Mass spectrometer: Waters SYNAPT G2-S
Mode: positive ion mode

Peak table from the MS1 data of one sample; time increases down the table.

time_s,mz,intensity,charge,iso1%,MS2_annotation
470,447.235,3.6e3,-,-,
478,316.321,9.3e4,-,-,
478,421.219,5.6e3,-,-,
493,139.988,7.8e3,-,-,
498,359.240,1.7e4,1,19,
506,141.984,3.2e3,1,13,
514,115.964,3.6e3,-,-,
521,100.957,4.6e3,-,-,
526,365.136,4.5e4,1,21,
526,381.110,5.5e3,-,-,
526,395.239,5.3e3,-,-,
529,335.125,2.7e5,-,-,
529,351.099,7.8e4,-,-,
529,313.235,1.0e4,-,-,
529,149.024,5.8e3,-,-,
529,269.208,4.8e3,1,21,
549,283.224,1.4e4,1,14,
549,327.250,7.1e3,-,-,
549,228.232,4.6e3,-,-,
554,331.223,4.6e3,-,-,
554,375.249,4.5e3,-,-,
554,419.275,3.5e3,-,-,
557,350.265,1.6e4,-,-,
557,282.278,6.4e3,-,-,
557,366.239,4.4e3,1,22,
562,297.239,2.6e4,1,19,
562,341.266,9.4e3,-,-,
577,311.255,7.2e4,1,18,
577,355.281,2.4e4,1,19,
577,144.102,5.4e3,1,12,
577,371.255,4.0e3,-,-,
582,337.234,1.8e4,-,-,
582,170.097,7.4e3,-,-,C12H12N+
582,256.263,5.7e3,-,-,
585,270.279,1.7e4,-,-,
585,282.278,1.2e4,-,-,
585,399.307,4.7e3,-,-,
585,413.286,3.8e3,-,-,
590,550.627,1.5e4,-,-,
590,282.221,6.5e3,1,20,
594,325.271,1.3e4,-,-,
598,229.141,3.6e3,-,-,
602,369.297,2.1e4,1,19,
602,413.322,1.2e4,-,-,
602,385.270,4.4e3,-,-,
602,457.347,4.3e3,-,-,
614,217.105,3.7e3,-,-,
618,173.079,3.7e3,1,14,
638,393.297,1.4e4,-,-,
638,429.239,3.2e3,1,13,
654,338.342,4.1e3,-,-,
658,610.182,1.0e4,1,54,
658,631.112,4.7e3,1,56,
766,536.163,8.9e3,1,42,
766,558.094,7.2e3,-,-,
766,559.091,6.1e3,-,-,
769,557.093,5.9e3,-,-,
789,124.087,1.8e4,1,5,
794,103.956,8.0e3,-,-,
794,102.128,7.6e3,-,-,
794,144.982,4.6e3,-,-,
797,258.899,9.6e3,-,-,
797,128.144,5.2e3,-,-,
801,230.140,4.5e3,-,-,
801,165.114,3.4e3,-,-,
814,184.885,4.5e3,-,-,
814,133.929,3.6e3,-,-,
822,141.959,6.2e3,-,-,
825,113.964,1.9e4,1,4,
825,158.962,3.8e3,-,-,
829,137.988,1.9e4,1,8,
829,190.933,6.6e3,-,-,
829,126.972,5.5e3,1,7,
829,117.935,4.2e3,-,-,
829,142.966,4.1e3,-,-,
829,112.956,3.8e3,-,-,
829,262.857,3.3e3,-,-,
834,130.967,3.4e3,-,-,
837,236.938,3.8e3,-,-,
